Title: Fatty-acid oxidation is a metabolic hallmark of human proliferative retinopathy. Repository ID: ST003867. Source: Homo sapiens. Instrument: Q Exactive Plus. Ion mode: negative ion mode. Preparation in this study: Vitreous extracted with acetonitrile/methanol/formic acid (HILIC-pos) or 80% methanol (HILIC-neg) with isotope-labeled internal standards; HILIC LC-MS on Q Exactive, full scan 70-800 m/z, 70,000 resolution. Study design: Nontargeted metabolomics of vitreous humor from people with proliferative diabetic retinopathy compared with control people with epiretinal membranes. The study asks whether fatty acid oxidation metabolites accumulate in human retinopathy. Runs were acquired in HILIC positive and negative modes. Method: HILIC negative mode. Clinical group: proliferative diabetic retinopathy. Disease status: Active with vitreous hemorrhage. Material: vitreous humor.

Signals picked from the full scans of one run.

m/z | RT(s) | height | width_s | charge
173.958 | 159 | 1.7e6 | 37 | -
253.021 | 159 | 1.5e6 | 40 | -
220.119 | 159 | 5.5e5 | 12 | 1
208.935 | 159 | 2.8e5 | 13 | -
71.014 | 159 | 1.6e5 | 10 | -
292.891 | 160 | 1.6e5 | 13 | -
77.970 | 160 | 1.2e5 | 3 | -
232.925 | 160 | 1.4e6 | 36 | -
174.955 | 160 | 1.1e6 | 38 | -
271.031 | 160 | 1.4e5 | 12 | -
189.008 | 160 | 1.4e5 | 16 | -
212.092 | 160 | 1.3e5 | 7 | -
352.038 | 160 | 1.3e5 | 3 | -
95.980 | 160 | 2.3e5 | 39 | -
155.002 | 161 | 6.6e5 | 28 | -
116.067 | 161 | 1.9e5 | 2 | -
234.921 | 161 | 1.7e5 | 14 | -
105.989 | 161 | 1.4e5 | 19 | -
117.075 | 161 | 1.5e6 | 2 | -
198.071 | 162 | 1.6e5 | 3 | -
325.019 | 162 | 1.2e5 | 12 | -
232.979 | 163 | 5.4e5 | 38 | -
180.053 | 163 | 2.0e5 | 6 | -
218.007 | 163 | 1.9e5 | 21 | -
124.122 | 163 | 1.5e5 | 2 | -
125.018 | 163 | 2.6e5 | 8 | -
118.076 | 163 | 2.2e5 | 4 | -
212.061 | 163 | 2.6e5 | 3 | -
353.201 | 163 | 1.4e5 | 3 | -
280.078 | 163 | 1.4e5 | 6 | -
274.060 | 164 | 2.7e5 | 11 | -
254.020 | 164 | 1.4e5 | 4 | 1
156.064 | 164 | 1.4e5 | 6 | -
127.051 | 164 | 1.3e5 | 4 | -
100.934 | 164 | 5.7e5 | 22 | -
249.038 | 164 | 3.2e5 | 16 | -
170.080 | 164 | 3.1e5 | 6 | -
175.035 | 164 | 2.5e5 | 8 | -
286.047 | 164 | 1.7e5 | 11 | -
117.069 | 164 | 1.7e5 | 6 | -
328.144 | 164 | 1.1e6 | 6 | 1
342.159 | 164 | 7.1e5 | 6 | 1
290.037 | 164 | 6.2e5 | 5 | -
136.991 | 164 | 1.5e5 | 34 | -
367.228 | 164 | 2.9e5 | 4 | 1
304.053 | 164 | 2.7e5 | 6 | -
255.132 | 165 | 2.5e5 | 4 | -
296.135 | 165 | 2.1e5 | 6 | -
174.962 | 165 | 2.5e5 | 37 | -
173.009 | 165 | 1.5e5 | 8 | -
141.011 | 165 | 1.5e5 | 8 | -
227.202 | 165 | 1.5e5 | 30 | -
309.174 | 166 | 4.0e5 | 3 | -
212.092 | 166 | 1.3e5 | 9 | -
471.267 | 166 | 8.8e5 | 4 | 1
127.001 | 166 | 5.6e5 | 13 | -
212.061 | 166 | 3.3e5 | 3 | -
514.303 | 166 | 1.3e5 | 6 | -
196.994 | 166 | 4.1e5 | 40 | -
246.995 | 167 | 2.4e5 | 41 | -
117.001 | 167 | 2.0e5 | 35 | -
141.011 | 167 | 1.9e5 | 4 | -
177.040 | 167 | 1.3e6 | 34 | -
76.970 | 167 | 1.2e6 | 4 | -
99.006 | 167 | 5.8e5 | 13 | -
212.086 | 167 | 5.5e5 | 57 | -
175.051 | 167 | 2.7e5 | 14 | -
114.056 | 167 | 1.6e6 | 2 | -
142.020 | 167 | 1.3e6 | 9 | -
177.047 | 167 | 3.5e5 | 53 | -
127.001 | 168 | 7.0e5 | 2 | -
293.180 | 168 | 4.9e5 | 3 | -
383.120 | 168 | 1.6e5 | 12 | -
142.020 | 168 | 1.7e6 | 1 | -
351.094 | 168 | 2.9e5 | 19 | 1
272.089 | 168 | 1.3e5 | 3 | -
146.966 | 169 | 1.9e5 | 8 | -
71.014 | 169 | 1.4e5 | 2 | -
102.056 | 169 | 9.5e5 | 2 | -
365.110 | 169 | 2.0e5 | 12 | -
99.006 | 170 | 7.6e5 | 2 | -
202.054 | 170 | 1.6e5 | 11 | -
141.011 | 170 | 3.4e5 | 3 | -
187.109 | 170 | 1.5e5 | 7 | -
127.001 | 170 | 1.2e6 | 2 | -
76.970 | 170 | 1.1e6 | 3 | -
177.040 | 170 | 1.4e6 | 8 | 1
119.017 | 171 | 8.7e5 | 23 | -
160.911 | 171 | 4.3e5 | 24 | -
265.148 | 171 | 1.3e6 | 3 | 1
158.912 | 171 | 4.4e5 | 56 | -
205.054 | 171 | 2.5e5 | 31 | -
99.006 | 171 | 9.6e5 | 2 | -
71.014 | 171 | 1.6e5 | 3 | -
247.062 | 171 | 1.5e5 | 7 | -
220.065 | 171 | 2.3e5 | 24 | -
157.033 | 172 | 1.9e5 | 18 | -
102.056 | 172 | 1.7e6 | 3 | 1
233.046 | 172 | 2.0e5 | 6 | -
212.061 | 172 | 2.0e5 | 4 | -
250.108 | 172 | 1.7e5 | 15 | -
99.006 | 172 | 1.1e6 | 1 | -
291.102 | 172 | 1.9e5 | 13 | -
271.085 | 172 | 1.2e6 | 42 | -
208.073 | 172 | 1.0e6 | 102 | -
201.026 | 172 | 2.6e5 | 45 | -
211.010 | 172 | 2.3e5 | 20 | -
326.128 | 172 | 1.9e5 | 6 | -
211.065 | 173 | 4.4e5 | 41 | -
120.425 | 173 | 1.4e5 | 6 | -
416.270 | 173 | 3.1e5 | 10 | -
141.011 | 173 | 6.1e5 | 4 | -
184.059 | 173 | 3.9e5 | 6 | -
493.318 | 173 | 3.3e5 | 7 | -
432.265 | 173 | 2.0e5 | 7 | -
391.238 | 173 | 1.6e5 | 5 | -
176.984 | 174 | 5.4e5 | 19 | -
257.070 | 174 | 4.8e5 | 7 | -
334.144 | 174 | 2.1e5 | 10 | -
278.062 | 174 | 1.3e5 | 6 | -
196.059 | 174 | 1.3e6 | 8 | 1
99.006 | 174 | 1.3e6 | 2 | -
414.254 | 174 | 2.9e5 | 12 | -
209.073 | 174 | 2.0e5 | 28 | -
448.260 | 174 | 1.7e5 | 4 | -
418.249 | 174 | 1.2e5 | 4 | -
250.145 | 174 | 1.0e6 | 3 | 1
174.059 | 174 | 3.0e5 | 19 | -
459.312 | 174 | 1.8e5 | 9 | -
263.107 | 174 | 1.8e5 | 12 | -
243.030 | 174 | 1.5e5 | 2 | -
476.339 | 174 | 1.5e5 | 5 | -
390.255 | 175 | 3.2e5 | 15 | -
286.105 | 175 | 2.0e5 | 13 | -
85.027 | 175 | 1.8e5 | 4 | -
434.300 | 175 | 2.7e5 | 13 | -
406.250 | 175 | 2.0e5 | 8 | -
168.064 | 175 | 1.6e5 | 7 | -
112.986 | 175 | 1.4e5 | 7 | -
182.044 | 175 | 1.4e5 | 4 | -
461.292 | 175 | 1.4e5 | 6 | -
100.497 | 175 | 2.1e5 | 7 | -
127.051 | 175 | 1.5e5 | 7 | -
140.998 | 175 | 1.3e5 | 3 | -
71.014 | 175 | 1.3e5 | 3 | -
497.313 | 176 | 2.0e5 | 5 | -
256.236 | 176 | 1.7e5 | 28 | -
85.028 | 176 | 1.6e5 | 2 | -
194.057 | 176 | 4.8e5 | 46 | 1
325.185 | 176 | 1.9e5 | 5 | -
99.006 | 176 | 1.6e6 | 2 | -
420.265 | 176 | 1.6e5 | 12 | -
177.040 | 177 | 1.0e6 | 22 | -
178.087 | 177 | 2.7e5 | 11 | -
475.307 | 177 | 1.9e5 | 9 | -
481.318 | 177 | 1.9e5 | 10 | 1
467.302 | 177 | 2.7e5 | 14 | -
267.091 | 177 | 2.7e5 | 10 | -
148.999 | 177 | 1.8e5 | 3 | -
457.297 | 177 | 1.2e5 | 4 | -
175.051 | 177 | 2.0e5 | 6 | -
109.004 | 177 | 1.4e5 | 6 | -
431.281 | 177 | 1.4e5 | 2 | -
141.008 | 177 | 3.5e5 | 4 | -
195.051 | 178 | 2.7e5 | 38 | -
311.169 | 178 | 2.2e5 | 4 | -
289.073 | 178 | 1.9e5 | 9 | -
83.011 | 178 | 1.4e5 | 9 | -
306.149 | 178 | 1.4e5 | 8 | -
526.346 | 179 | 1.9e5 | 11 | -
506.302 | 179 | 1.4e5 | 9 | -
554.372 | 179 | 1.2e5 | 6 | -
229.054 | 179 | 4.2e5 | 4 | -
216.031 | 179 | 1.5e5 | 3 | -
141.011 | 179 | 1.3e6 | 7 | -
202.052 | 179 | 2.7e5 | 2 | -
150.040 | 179 | 2.2e5 | 4 | -
469.270 | 179 | 1.3e5 | 2 | -
261.127 | 179 | 1.3e5 | 5 | -
287.098 | 179 | 1.3e5 | 6 | -
299.117 | 180 | 6.1e5 | 22 | 1
253.075 | 180 | 4.3e5 | 20 | -
492.286 | 180 | 2.8e5 | 14 | 1
482.302 | 180 | 2.2e5 | 7 | -
435.276 | 180 | 2.1e5 | 11 | -
374.132 | 180 | 2.1e5 | 4 | -
194.053 | 180 | 3.6e5 | 53 | -
169.017 | 180 | 3.0e5 | 25 | -
551.359 | 180 | 2.2e5 | 8 | -
235.112 | 180 | 1.9e5 | 9 | -
486.316 | 180 | 1.7e5 | 5 | -
278.154 | 180 | 1.6e5 | 8 | -
489.284 | 180 | 1.5e5 | 5 | -
439.307 | 180 | 1.4e5 | 6 | -
232.043 | 180 | 1.4e5 | 2 | -
328.985 | 180 | 1.2e5 | 4 | -
508.317 | 180 | 3.1e5 | 11 | -
360.116 | 181 | 2.1e5 | 4 | -
581.371 | 181 | 1.6e5 | 6 | -
149.047 | 181 | 2.4e5 | 4 | -
212.061 | 181 | 2.0e5 | 2 | -
286.105 | 181 | 2.5e5 | 11 | -
235.064 | 181 | 1.5e5 | 3 | -
499.328 | 181 | 3.1e5 | 12 | 1
331.000 | 181 | 2.1e5 | 7 | -
476.056 | 181 | 1.5e5 | 3 | -
312.050 | 182 | 3.2e5 | 4 | -
398.063 | 182 | 8.4e5 | 4 | 1
231.050 | 182 | 2.2e5 | 4 | -
175.035 | 182 | 2.0e5 | 3 | -
442.271 | 182 | 1.5e5 | 4 | -
257.046 | 182 | 9.0e5 | 60 | -
208.069 | 182 | 6.5e5 | 65 | -
209.066 | 182 | 5.8e5 | 67 | -
394.053 | 182 | 2.3e5 | 4 | -
399.024 | 182 | 1.8e5 | 2 | -
220.065 | 182 | 1.8e5 | 1 | -
88.040 | 183 | 9.2e5 | 1 | -
235.017 | 183 | 2.2e5 | 10 | -
225.080 | 183 | 3.4e5 | 43 | -
190.051 | 183 | 2.8e5 | 4 | -
147.045 | 183 | 2.4e5 | 1 | -
246.981 | 183 | 2.3e5 | 13 | -
303.005 | 184 | 2.5e5 | 10 | -
218.080 | 184 | 1.5e5 | 4 | -
510.296 | 184 | 1.5e5 | 2 | -
266.067 | 184 | 3.4e5 | 4 | -
182.082 | 184 | 1.7e5 | 3 | -
289.080 | 184 | 1.6e5 | 4 | -
82.003 | 184 | 1.4e5 | 3 | -
410.081 | 185 | 4.9e5 | 6 | 1
112.986 | 185 | 7.2e5 | 4 | -
492.084 | 185 | 3.6e5 | 4 | -
239.129 | 185 | 3.0e5 | 2 | -
141.031 | 185 | 2.0e5 | 5 | -
327.233 | 185 | 2.0e5 | 4 | -
390.159 | 185 | 1.9e5 | 2 | -
413.004 | 185 | 1.7e5 | 6 | -
376.144 | 185 | 1.3e5 | 2 | -
147.045 | 185 | 4.3e5 | 4 | -
493.318 | 185 | 1.9e5 | 2 | -
232.059 | 185 | 1.9e5 | 1 | -
194.989 | 185 | 1.4e5 | 2 | -
643.365 | 185 | 1.3e5 | 1 | -
739.002 | 185 | 1.2e5 | 2 | -
328.078 | 185 | 7.9e5 | 4 | -
157.012 | 185 | 1.4e5 | 4 | -
317.021 | 186 | 2.4e5 | 12 | -
385.008 | 186 | 2.3e5 | 9 | -
574.088 | 186 | 1.5e5 | 3 | -
135.031 | 186 | 2.5e5 | 4 | -
248.997 | 186 | 1.4e5 | 2 | -
214.079 | 186 | 2.4e5 | 7 | -
273.098 | 186 | 2.1e5 | 1 | -
156.028 | 186 | 1.4e5 | 2 | -
305.005 | 186 | 1.5e5 | 5 | -
300.112 | 186 | 1.3e5 | 4 | -
261.015 | 187 | 5.8e5 | 4 | -
495.304 | 187 | 1.7e5 | 3 | -
334.144 | 187 | 1.3e5 | 3 | -
383.234 | 187 | 1.3e5 | 4 | -
374.042 | 187 | 1.2e5 | 3 | -
365.268 | 187 | 4.3e5 | 5 | -
537.343 | 187 | 2.8e5 | 6 | -
130.051 | 187 | 2.7e5 | 6 | -
212.055 | 187 | 2.3e5 | 3 | -
303.233 | 187 | 2.2e5 | 3 | -
206.997 | 187 | 1.4e5 | 4 | -
212.065 | 187 | 4.5e5 | 17 | -
580.060 | 187 | 2.1e5 | 4 | -
209.073 | 188 | 1.7e5 | 3 | -
366.271 | 188 | 1.3e5 | 2 | -
269.010 | 188 | 2.6e5 | 4 | -
334.050 | 188 | 6.3e5 | 6 | -
416.053 | 188 | 6.1e5 | 6 | -
107.050 | 188 | 2.8e5 | 4 | -
286.105 | 188 | 2.8e5 | 3 | -
282.252 | 188 | 2.1e5 | 1 | -
141.042 | 188 | 2.0e5 | 3 | -
252.047 | 188 | 5.1e5 | 7 | -
171.047 | 188 | 3.0e5 | 6 | -
188.007 | 188 | 2.3e5 | 2 | -
447.272 | 188 | 1.5e5 | 4 | -
314.128 | 188 | 1.2e5 | 3 | -
189.003 | 189 | 1.2e6 | 4 | -
259.119 | 189 | 1.5e5 | 4 | -
289.166 | 189 | 6.9e5 | 5 | -
281.249 | 189 | 5.9e5 | 5 | -
498.056 | 189 | 3.0e5 | 6 | -
138.023 | 189 | 2.2e5 | 2 | -
363.252 | 189 | 1.4e5 | 2 | -
73.029 | 189 | 1.3e5 | 3 | -
171.027 | 190 | 2.5e5 | 3 | -
346.019 | 190 | 4.1e5 | 22 | -
195.025 | 190 | 3.8e5 | 29 | -
122.022 | 190 | 3.1e5 | 10 | -
371.169 | 190 | 1.8e5 | 2 | -
253.217 | 190 | 1.7e5 | 1 | -
338.240 | 190 | 1.3e5 | 5 | -
224.057 | 190 | 4.5e5 | 4 | -
141.070 | 190 | 3.7e5 | 20 | -
553.037 | 190 | 2.2e5 | 2 | -
143.991 | 190 | 1.9e5 | 2 | -
199.007 | 190 | 1.4e5 | 3 | -
161.046 | 191 | 1.5e5 | 4 | -
309.171 | 191 | 1.5e5 | 3 | -
203.002 | 191 | 2.5e5 | 3 | -
214.079 | 191 | 2.3e5 | 2 | -
256.236 | 191 | 7.0e5 | 5 | -
236.093 | 191 | 3.0e5 | 4 | -
192.981 | 191 | 1.8e5 | 2 | -
269.248 | 191 | 1.4e5 | 4 | -
337.236 | 191 | 6.7e5 | 5 | -
93.034 | 191 | 1.6e5 | 3 | -
114.025 | 191 | 1.4e5 | 5 | -
599.381 | 192 | 1.7e5 | 3 | -
419.239 | 192 | 2.3e5 | 3 | -
168.078 | 192 | 2.2e5 | 5 | -
293.176 | 192 | 1.8e5 | 1 | -
154.947 | 192 | 1.5e5 | 1 | -
218.007 | 192 | 1.4e5 | 6 | -
188.002 | 193 | 1.9e5 | 2 | -
212.089 | 193 | 1.5e5 | 3 | -
250.081 | 193 | 1.4e5 | 3 | -
73.029 | 193 | 1.5e5 | 2 | -
215.093 | 194 | 1.4e5 | 4 | -
323.093 | 194 | 4.4e5 | 5 | -
673.379 | 194 | 1.4e5 | 2 | -
212.064 | 194 | 4.0e5 | 4 | -
130.087 | 194 | 3.1e5 | 11 | -
241.217 | 194 | 1.9e5 | 4 | -
201.026 | 194 | 1.6e5 | 3 | -
227.202 | 195 | 4.6e5 | 5 | -
212.089 | 195 | 2.1e5 | 4 | -
216.033 | 195 | 4.3e5 | 4 | -
271.061 | 195 | 2.1e5 | 6 | -
489.284 | 195 | 1.7e5 | 4 | -
373.011 | 195 | 1.0e6 | 27 | -
537.016 | 195 | 4.5e5 | 21 | -
136.992 | 195 | 3.0e5 | 4 | -
205.054 | 195 | 2.0e5 | 2 | -
76.970 | 195 | 1.8e5 | 1 | -
116.972 | 195 | 1.5e5 | 3 | -
129.056 | 196 | 1.2e6 | 1 | -
309.113 | 196 | 1.1e6 | 5 | 1
173.987 | 196 | 4.2e5 | 5 | -
486.316 | 196 | 2.7e5 | 2 | -
450.295 | 196 | 1.2e5 | 11 | -
171.139 | 196 | 2.3e5 | 3 | -
235.017 | 196 | 1.3e5 | 4 | -
649.033 | 196 | 3.1e5 | 3 | -
455.014 | 196 | 6.6e5 | 23 | -
185.082 | 196 | 1.5e5 | 4 | -
317.059 | 197 | 6.6e5 | 6 | -
119.035 | 197 | 1.5e5 | 3 | -
212.067 | 197 | 4.4e5 | 4 | -
203.083 | 197 | 1.1e6 | 6 | 1
399.062 | 197 | 3.2e5 | 5 | -
319.056 | 197 | 2.3e5 | 5 | -
231.022 | 198 | 9.5e5 | 6 | 1
285.086 | 198 | 4.2e5 | 5 | -
249.976 | 198 | 2.7e5 | 7 | -
374.015 | 198 | 1.7e5 | 3 | -
307.068 | 198 | 1.6e5 | 2 | -
87.009 | 198 | 1.7e5 | 4 | -
416.270 | 198 | 1.4e5 | 6 | -
293.062 | 199 | 3.7e5 | 4 | -
82.003 | 199 | 2.2e5 | 2 | -
110.976 | 199 | 2.3e5 | 3 | -
83.011 | 199 | 1.7e5 | 2 | -
225.024 | 199 | 5.1e5 | 26 | -
492.990 | 199 | 3.9e5 | 17 | -
375.065 | 199 | 3.5e5 | 6 | -
457.069 | 199 | 2.4e5 | 4 | -
230.049 | 199 | 2.0e5 | 4 | -
635.043 | 199 | 1.8e5 | 5 | -
203.093 | 199 | 1.4e5 | 6 | -
591.026 | 200 | 6.9e5 | 22 | -
212.089 | 200 | 1.8e5 | 1 | -
627.021 | 200 | 1.4e5 | 2 | -
292.011 | 200 | 1.4e5 | 8 | -
450.323 | 200 | 1.3e5 | 5 | -
199.171 | 200 | 2.3e5 | 3 | -
539.072 | 200 | 1.4e5 | 5 | -
165.042 | 200 | 3.6e5 | 6 | -
649.033 | 200 | 2.4e5 | 7 | -
82.030 | 200 | 2.3e5 | 3 | -
581.371 | 200 | 1.9e5 | 2 | -
545.014 | 200 | 1.6e5 | 2 | -
339.050 | 201 | 1.6e5 | 2 | -
291.007 | 201 | 1.3e6 | 52 | -
523.037 | 201 | 3.7e5 | 15 | -
716.045 | 201 | 2.8e5 | 11 | -
442.271 | 201 | 1.7e5 | 4 | -
470.033 | 201 | 1.5e6 | 23 | -
277.028 | 201 | 1.2e6 | 53 | -
463.013 | 201 | 3.1e5 | 8 | -
303.005 | 201 | 2.2e5 | 4 | -
279.046 | 202 | 1.6e5 | 5 | -
574.995 | 202 | 3.7e5 | 19 | -
